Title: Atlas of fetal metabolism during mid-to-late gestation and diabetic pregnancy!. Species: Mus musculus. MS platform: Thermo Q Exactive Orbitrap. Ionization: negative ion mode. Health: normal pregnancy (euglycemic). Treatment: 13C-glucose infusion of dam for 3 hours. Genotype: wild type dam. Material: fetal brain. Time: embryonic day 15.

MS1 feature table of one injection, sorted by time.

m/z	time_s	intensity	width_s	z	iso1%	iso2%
183.0268	26	1.0e5	27	-	-	-
182.9979	29	2.1e4	34	-	-	-
166.0318	36	1.5e4	27	-	-	-
106.9421	43	2.2e4	34	-	-	-
185.0285	47	2.2e4	55	-	-	-
166.1112	47	1.9e4	55	-	-	-
166.0645	50	1.7e4	61	-	-	-
184.9515	54	2.9e4	51	-	-	-
184.9529	54	2.4e4	34	-	-	-
167.0521	54	2.1e4	14	-	-	-
79.9554	57	3.2e4	30	-	-	-
184.9863	67	3.6e4	33	-	-	-
184.9358	67	1.7e4	41	-	-	-
166.0316	70	1.6e4	17	-	-	-
569.2618	80	1.1e5	15	-	-	-
808.5095	84	2.4e5	15	1	45	-
786.5282	84	1.9e5	18	-	-	-
838.5578	84	1.8e5	12	-	-	-
758.4952	84	1.2e5	32	-	-	-
908.5400	84	7.5e4	12	-	-	-
649.1225	87	2.5e5	24	1	36	-
547.2456	87	2.1e5	12	-	-	-
547.1435	87	1.9e5	20	-	-	-
428.2073	87	1.7e5	17	-	-	-
485.3500	87	1.5e5	17	-	-	-
409.3101	87	1.5e5	8	-	-	-
547.6281	87	1.5e5	20	-	-	-
732.4793	87	1.4e5	17	-	-	-
714.5056	87	1.4e5	23	-	-	-
367.3568	87	1.2e5	23	-	-	-
736.4899	87	1.2e5	17	-	-	-
182.9374	87	1.1e5	16	-	-	-
121.5718	87	1.1e5	20	-	-	-
421.2245	87	9.3e4	32	-	-	-
339.3253	87	7.9e4	14	-	-	-
894.5828	89	2.6e5	29	1	63	-
283.2132	89	2.3e5	14	-	-	-
305.2471	89	2.1e5	20	-	-	-
313.0775	89	1.7e5	23	-	-	-
91.1753	89	1.6e5	20	-	-	-
864.5367	89	1.4e5	26	-	-	-
90.9518	89	1.3e5	32	-	-	-
88.1726	89	1.3e5	38	-	-	-
297.2787	89	1.3e5	23	-	-	-
267.2320	89	1.1e5	17	-	-	-
890.5522	89	1.0e5	20	-	-	-
93.6185	89	9.7e4	29	-	-	-
716.5208	89	9.6e4	11	-	-	-
136.8213	89	9.2e4	14	-	-	-
283.3283	89	9.0e4	20	-	-	-
357.2803	89	9.0e4	20	-	-	-
681.2942	89	8.0e4	20	-	-	-
483.2613	89	7.1e4	17	-	-	-
91.0633	89	5.9e4	20	-	-	-
400.3049	92	2.5e5	20	-	-	-
310.3107	92	2.1e5	23	-	-	-
280.2342	92	2.0e5	26	-	-	-
227.2474	92	1.5e5	17	-	-	-
267.0914	92	1.4e5	14	-	-	-
293.1777	92	1.4e5	17	-	-	-
336.3261	92	1.4e5	20	-	-	-
329.2477	92	1.3e5	17	-	-	-
182.9875	92	1.3e5	29	-	-	-
70.8158	92	1.2e5	23	-	-	-
88.0597	92	1.2e5	26	-	-	-
227.1790	92	1.1e5	15	-	-	-
335.1516	92	1.1e5	20	-	-	-
824.5801	92	1.1e5	32	-	-	-
798.5578	92	1.0e5	17	-	-	-
637.3038	92	9.8e4	27	-	-	-
797.5548	92	9.6e4	38	-	-	-
91.2873	92	9.3e4	26	-	-	-
368.2613	92	8.1e4	17	-	-	-
311.2944	95	2.7e5	29	-	-	-
315.2165	95	2.5e5	15	-	-	-
738.4893	95	2.4e5	20	1	24	-
280.2380	95	2.4e5	17	-	-	-
283.3126	95	2.4e5	29	-	-	-
244.1365	95	2.3e5	17	-	-	-
280.2012	95	2.2e5	32	-	-	-
896.5964	95	1.9e5	20	-	-	-
356.2794	95	1.9e5	15	-	-	-
814.5212	95	1.9e5	35	1	78	-
311.2217	95	1.6e5	20	-	-	-
799.5586	95	1.3e5	23	1	62	-
485.2013	95	1.3e5	29	-	-	-
371.2788	95	1.2e5	20	-	-	-
251.2006	95	1.1e5	20	-	-	-
283.1912	95	1.1e5	20	-	-	-
325.3103	95	9.5e4	20	-	-	-
283.2950	95	9.3e4	14	-	-	-
91.2423	95	8.8e4	24	-	-	-
742.5370	95	8.5e4	29	-	-	-
258.1521	95	8.0e4	17	-	-	-
225.1849	95	6.7e4	20	-	-	-
88.1714	95	6.5e4	23	-	-	-
412.1879	98	2.2e5	17	-	-	-
301.2006	98	2.2e5	15	-	-	-
341.2795	98	2.2e5	26	-	-	-
270.2066	98	2.1e5	20	-	-	-
327.1789	98	1.7e5	26	-	-	-
197.1533	98	1.3e5	15	-	-	-
233.1536	98	1.3e5	38	-	-	-
182.8970	98	1.3e5	76	-	-	-
599.3180	98	1.1e5	29	-	-	-
372.2741	98	1.1e5	20	-	-	-
307.2745	98	1.1e5	18	-	-	-
241.1801	98	1.0e5	20	-	-	-
763.5582	98	9.4e4	29	-	-	-
267.1147	98	8.8e4	21	-	-	-
806.5881	98	6.7e4	50	-	-	-
70.3168	98	6.0e4	20	-	-	-
90.9505	98	4.5e4	32	-	-	-
265.1071	101	2.4e5	20	-	-	-
340.2477	101	2.4e5	23	-	-	-
385.1644	101	2.3e5	23	1	31	-
401.1591	101	2.1e5	20	-	-	-
211.1326	101	2.0e5	18	-	-	-
280.2887	101	1.9e5	26	-	-	-
796.5518	101	1.8e5	41	-	-	-
280.3288	101	1.8e5	23	-	-	-
823.5775	101	1.6e5	41	-	-	-
313.2372	101	1.6e5	15	-	-	-
524.2970	101	1.5e5	29	-	-	-
253.1436	101	1.5e5	15	-	-	-
213.1484	101	1.5e5	21	-	-	-
281.2147	101	1.2e5	12	-	-	-
287.2218	101	1.2e5	12	-	-	-
401.3083	101	1.0e5	15	-	-	-
243.1956	101	9.1e4	15	-	-	-
522.2816	101	8.8e4	18	-	-	-
381.2018	101	6.7e4	84	-	-	-
326.2324	104	2.6e5	23	-	-	-
198.1850	104	2.6e5	21	-	-	-
149.1063	104	2.4e5	12	-	-	-
436.2814	104	2.3e5	23	-	-	-
478.2916	104	2.2e5	21	-	-	-
276.2325	104	2.1e5	20	-	-	-
280.1970	104	1.5e5	29	-	-	-
299.2214	104	1.4e5	15	-	-	-
270.1159	104	1.3e5	12	-	-	-
115.0020	104	1.2e5	29	-	-	-
403.1875	104	1.0e5	15	-	-	-
604.3237	104	1.0e5	18	-	-	-
306.2062	104	9.9e4	18	-	-	-
324.2167	104	6.6e4	15	-	-	-
242.1751	107	1.8e5	12	-	-	-
141.0905	107	1.6e5	17	-	-	-
554.3065	107	1.6e5	20	-	-	-
283.3169	107	1.6e5	17	-	-	-
185.1169	107	1.5e5	20	-	-	-
343.1901	107	1.4e5	20	-	-	-
283.2152	107	1.3e5	23	-	-	-
580.3232	107	1.3e5	17	-	-	-
720.8945	107	1.2e5	32	2	98	-
199.1329	107	1.0e5	26	-	-	-
464.3131	107	9.7e4	23	-	-	-
169.1219	107	8.3e4	29	-	-	-
210.1487	107	7.3e4	21	-	-	-
166.0389	107	7.1e4	15	-	-	-
278.3000	107	6.3e4	14	-	-	-
142.0984	110	2.4e5	14	-	-	-
232.0677	110	2.0e5	11	-	-	-
409.2341	110	1.4e5	23	-	-	-
528.2913	110	1.3e5	23	-	-	-
257.1385	110	1.1e5	14	-	-	-
280.3077	110	9.5e4	17	-	-	-
143.0697	110	9.3e4	62	-	-	-
281.2186	110	8.6e4	29	-	-	-
184.1330	110	7.2e4	12	-	-	-
155.0699	110	6.1e4	17	-	-	-
200.0915	110	5.8e4	21	-	-	-
99.0436	110	5.7e4	17	-	-	-
173.1168	112	1.2e5	26	-	-	-
313.1184	112	1.2e5	12	-	-	-
283.1336	112	1.0e5	9	-	-	-
281.1392	112	8.8e4	12	-	-	-
182.9543	112	8.7e4	29	-	-	-
187.1325	112	7.9e4	20	-	-	-
238.1074	112	7.8e4	123	-	-	-
213.1121	112	7.2e4	20	-	-	-
344.2430	112	5.8e4	11	-	-	-
547.4226	112	5.1e4	15	-	-	-
184.9880	112	3.7e4	88	-	-	-
213.1595	115	2.2e5	9	-	-	-
171.1012	115	1.9e5	17	-	-	-
215.0913	115	1.5e5	12	-	-	-
127.0749	115	1.2e5	12	-	-	-
182.9908	115	1.0e5	91	-	-	-
145.1219	115	9.4e4	15	-	-	-
157.0854	118	2.6e5	12	-	-	-
257.1747	118	2.5e5	12	-	-	-
172.1329	118	2.0e5	9	-	-	-
183.1012	118	1.8e5	12	-	-	-
152.0701	118	1.6e5	9	-	-	-
172.0965	118	1.5e5	12	-	-	-
163.0152	118	1.5e5	12	-	-	-
218.0480	118	1.3e5	12	-	-	-
159.0647	118	1.3e5	18	-	-	-
903.4600	118	1.1e5	18	2	79	-
